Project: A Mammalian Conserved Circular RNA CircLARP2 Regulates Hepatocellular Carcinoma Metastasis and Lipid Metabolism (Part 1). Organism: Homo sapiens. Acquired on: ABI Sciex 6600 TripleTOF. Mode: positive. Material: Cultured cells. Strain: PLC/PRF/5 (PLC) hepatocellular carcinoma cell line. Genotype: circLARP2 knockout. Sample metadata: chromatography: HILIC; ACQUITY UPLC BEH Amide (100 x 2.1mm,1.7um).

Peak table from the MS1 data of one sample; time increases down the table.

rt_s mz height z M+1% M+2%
118 284.330 1.5e4 1 21 -
119 429.312 2.2e3 - - -
119 340.257 2.1e3 1 26 -
120 443.228 5.3e3 1 29 -
120 270.312 3.0e3 - - -
120 717.554 2.5e3 - - -
121 784.581 9.9e3 - - -
121 501.494 2.4e3 1 35 -
121 208.118 3.1e3 - - -
123 564.356 1.3e4 1 26 6
123 267.128 1.2e4 - - -
123 772.581 4.3e3 - - -
123 292.138 3.1e3 - - -
124 746.578 1.3e4 - - -
125 212.117 3.3e3 1 19 -
126 730.534 7.7e3 1 45 -
126 401.280 2.1e3 1 26 -
126 398.324 2.3e3 - - -
127 292.180 1.1e4 1 22 -
127 754.532 1.0e4 - - -
127 400.340 5.2e3 - - -
127 309.327 3.1e3 - - -
128 387.265 6.3e3 1 29 8
128 139.097 3.5e3 - - -
128 770.507 3.4e3 - - -
128 768.578 2.1e3 - - -
128 706.535 1.1e4 1 44 11
128 704.523 7.1e3 1 47 -
128 137.046 4.1e3 1 10 -
129 608.382 8.9e3 1 27 7
129 144.174 4.0e3 - - -
129 240.108 2.1e3 - - -
130 282.119 9.6e3 1 17 -
130 281.294 7.2e3 - - -
130 256.298 6.6e3 1 22 -
131 725.552 3.5e3 - - -
131 314.340 1.7e4 1 22 -
131 246.152 9.7e3 1 18 -
131 312.326 9.4e3 1 25 -
131 369.132 8.8e3 1 17 -
132 389.113 1.8e4 1 20 9
132 390.113 3.9e3 - - -
132 678.503 3.2e3 - - -
133 228.268 1.2e4 1 18 -
133 405.086 5.3e3 1 24 16
133 379.067 2.2e3 - - -
134 162.148 4.1e3 1 17 -
134 114.037 3.4e3 - - -
134 307.109 2.7e3 1 20 -
134 373.060 6.1e3 1 21 18
135 704.573 5.5e3 - - -
135 211.118 4.9e3 - - -
136 270.315 1.8e4 - - -
136 272.294 7.1e3 1 21 -
136 652.409 5.4e3 1 35 11
136 480.342 2.1e3 - - -
136 200.237 1.5e4 1 13 -
136 568.336 2.1e3 1 46 -
137 816.588 1.2e4 1 53 -
137 334.293 9.3e3 1 19 -
138 812.555 4.2e3 1 54 -
138 840.586 2.3e3 1 51 -
139 818.600 1.4e4 1 53 -
139 814.569 3.0e3 1 50 -
139 275.276 2.3e3 - - -
139 244.262 8.0e3 1 16 -
139 820.616 6.7e3 1 49 -
139 764.557 5.3e3 1 53 -
139 235.118 3.9e3 - - -
139 854.562 2.7e3 1 45 75
139 860.612 2.1e3 - - -
140 794.602 1.6e4 1 44 -
140 834.593 1.3e4 1 49 -
140 764.549 6.2e3 1 46 -
140 828.544 4.5e3 1 61 -
140 830.557 4.0e3 1 44 -
141 768.586 1.8e4 1 49 -
141 810.594 1.6e4 1 41 -
141 836.610 5.4e3 1 58 27
141 774.543 4.5e3 1 54 -
141 258.107 3.9e3 - - -
141 776.554 3.5e3 1 49 -
141 696.434 3.2e3 1 39 -
141 126.065 2.2e3 - - -
141 770.601 1.6e4 1 49 -
141 748.524 1.4e4 1 48 -
141 804.548 7.1e3 1 52 -
141 385.272 5.5e3 1 23 -
141 214.251 4.3e3 - - -
141 607.504 3.5e3 1 47 -
141 229.537 2.5e3 - - -
142 742.571 1.4e4 1 38 -
142 814.627 9.7e3 1 56 -
142 812.608 7.2e3 1 58 -
142 750.540 6.0e3 1 38 -
142 800.611 5.5e3 1 53 21
142 824.553 3.8e3 1 56 27
142 364.259 3.7e3 - - -
142 798.592 3.2e3 1 43 -
142 722.509 2.1e3 - - -
143 780.549 1.7e4 1 54 -
143 724.523 6.2e3 1 54 -
143 738.537 2.4e3 1 46 -
143 361.275 2.3e3 - - -
143 496.338 2.1e3 - - -
143 651.529 2.6e3 1 54 -
143 796.525 2.4e3 1 72 -
143 649.518 2.4e3 1 49 -
144 774.594 1.8e4 1 35 -
144 282.188 8.7e3 - - -
144 627.529 4.2e3 1 43 -
145 756.550 1.6e4 1 40 -
145 758.208 3.3e3 1 50 -
146 798.537 7.3e3 - - -
146 186.223 5.8e3 1 17 -
146 764.517 3.1e3 - - -
146 730.262 2.2e3 1 45 27
146 690.539 8.9e3 1 44 -
146 303.172 8.3e3 1 22 -
146 770.502 6.4e3 1 45 -
146 768.549 6.3e3 1 55 -
146 702.537 3.1e3 - - -
146 623.498 2.7e3 1 52 -
147 625.515 3.6e3 - - -
147 599.500 3.1e3 1 45 -
147 316.306 3.1e3 2 29 -
148 720.549 9.5e3 1 40 11
148 726.497 4.8e3 1 42 -
148 740.518 4.1e3 - - -
148 742.531 3.4e3 1 42 -
148 524.366 2.7e3 - - -
148 369.345 2.5e3 - - -
149 728.515 8.2e3 1 33 -
149 601.515 3.5e3 1 51 -
149 693.524 2.8e3 - - -
150 603.533 1.1e4 1 46 16
150 575.499 8.1e3 - - -
150 799.541 3.4e3 - - -
150 792.569 2.4e3 - - -
150 738.502 2.2e3 - - -
150 522.352 1.9e4 1 30 -
150 577.516 8.3e3 1 39 11
150 317.314 4.0e3 - - -
150 700.483 3.6e3 1 36 -
151 155.153 7.4e3 - - -
151 690.505 4.3e3 1 46 -
151 578.517 3.5e3 - - -
152 549.485 5.3e3 - - -
152 389.112 9.1e3 1 22 8
152 405.085 2.9e3 1 21 15
153 497.340 3.7e3 - - -
154 380.161 3.9e3 1 24 -
154 346.328 3.6e3 - - -
154 529.352 3.4e3 1 42 -
154 307.109 2.7e3 1 27 -
154 114.036 3.8e3 - - -
155 373.061 1.4e4 1 19 14
155 174.184 1.1e4 - - -
155 198.052 3.1e3 - - -
156 470.157 4.8e3 - - -
156 379.067 4.1e3 1 18 -
156 678.467 3.6e3 1 39 -
156 677.449 2.8e3 - - -
157 676.451 8.2e3 1 43 -
157 698.436 3.7e3 1 46 -
157 218.091 3.0e3 - - -
157 275.139 2.2e3 - - -
157 362.324 5.2e3 1 26 -
157 453.340 2.1e3 - - -
158 672.419 1.2e4 1 40 -
158 518.317 5.7e3 1 33 -
158 304.283 4.8e3 1 21 -
158 688.392 3.1e3 1 38 -
159 113.034 1.8e4 - - -
159 516.303 2.6e3 1 39 -
159 257.111 2.5e3 - - -
159 245.074 2.3e3 - - -
159 289.039 2.2e3 - - -
160 272.128 2.8e3 - - -
160 727.564 2.7e3 1 41 -
160 211.136 2.3e3 - - -
160 189.073 4.6e3 - - -
160 267.057 4.0e3 - - -
161 252.092 1.4e4 1 15 5
161 170.089 1.4e4 - - -
161 344.141 9.6e3 1 25 7
161 258.094 7.5e3 1 12 -
161 290.267 4.7e3 - - -
161 622.404 2.1e3 1 37 -
162 596.330 3.4e3 1 34 -
163 550.348 1.6e4 - - -
163 572.328 5.6e3 1 42 -
163 186.077 2.5e3 - - -
163 467.299 2.5e3 2 32 -
165 741.526 8.1e3 - - -
165 102.127 5.8e3 - - -
165 705.577 5.1e3 1 29 -
165 454.387 2.6e3 - - -
165 152.022 2.5e3 - - -
165 236.114 2.4e3 - - -
